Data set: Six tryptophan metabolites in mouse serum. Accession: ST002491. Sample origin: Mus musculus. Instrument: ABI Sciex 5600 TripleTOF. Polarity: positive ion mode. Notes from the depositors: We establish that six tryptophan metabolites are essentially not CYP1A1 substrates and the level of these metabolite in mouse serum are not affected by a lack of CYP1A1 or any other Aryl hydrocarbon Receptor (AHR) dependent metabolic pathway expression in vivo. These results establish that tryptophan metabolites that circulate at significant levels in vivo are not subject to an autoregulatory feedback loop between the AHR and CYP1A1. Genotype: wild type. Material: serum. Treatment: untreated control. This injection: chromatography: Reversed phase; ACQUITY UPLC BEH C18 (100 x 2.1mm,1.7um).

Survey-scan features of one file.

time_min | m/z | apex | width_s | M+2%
13.19 | 315.2520 | 1.1e3 | 10 | -
13.19 | 143.9587 | 8.6e2 | 76 | -
13.19 | 475.2868 | 8.5e2 | 55 | -
13.19 | 387.2371 | 8.5e2 | 67 | -
13.19 | 335.1264 | 7.6e2 | 86 | -
13.19 | 498.3352 | 7.5e2 | 29 | -
13.19 | 385.2276 | 6.9e2 | 12 | -
13.19 | 291.1939 | 6.5e2 | 62 | -
13.19 | 213.1847 | 6.3e2 | 10 | -
13.19 | 349.2014 | 6.3e2 | 52 | -
13.19 | 365.1777 | 6.3e2 | 12 | -
13.19 | 623.3180 | 6.2e2 | 48 | -
13.19 | 420.3104 | 6.2e2 | 24 | -
13.19 | 367.3370 | 6.1e2 | 26 | -
13.19 | 289.2539 | 5.9e2 | 19 | -
13.19 | 357.1900 | 5.4e2 | 62 | -
13.19 | 237.1859 | 4.9e2 | 17 | -
13.19 | 491.2991 | 4.6e2 | 26 | -
13.19 | 392.2901 | 4.4e2 | 38 | -
13.19 | 279.0935 | 4.3e2 | 14 | -
13.19 | 372.1035 | 4.2e2 | 26 | -
13.19 | 269.1362 | 4.0e2 | 59 | -
13.19 | 233.1153 | 3.8e2 | 69 | -
13.19 | 150.1278 | 3.4e2 | 40 | -
13.19 | 621.2990 | 3.2e2 | 21 | -
13.19 | 309.1683 | 3.2e2 | 38 | -
13.23 | 363.1815 | 9.1e2 | 19 | -
13.23 | 351.2409 | 5.7e2 | 33 | -
13.23 | 401.3413 | 5.7e2 | 33 | -
13.23 | 361.2353 | 5.3e2 | 38 | -
13.23 | 173.0782 | 4.0e2 | 52 | -
13.23 | 373.2733 | 4.0e2 | 29 | -
13.23 | 561.8703 | 3.7e2 | 24 | -
13.23 | 99.9689 | 2.6e2 | 48 | -
13.27 | 179.1429 | 7.9e2 | 21 | -
13.27 | 353.2311 | 7.5e2 | 78 | -
13.27 | 345.2058 | 6.4e2 | 17 | -
13.27 | 499.3311 | 3.7e2 | 43 | -
13.31 | 541.3945 | 6.6e2 | 26 | -
13.31 | 547.3439 | 6.1e2 | 24 | -
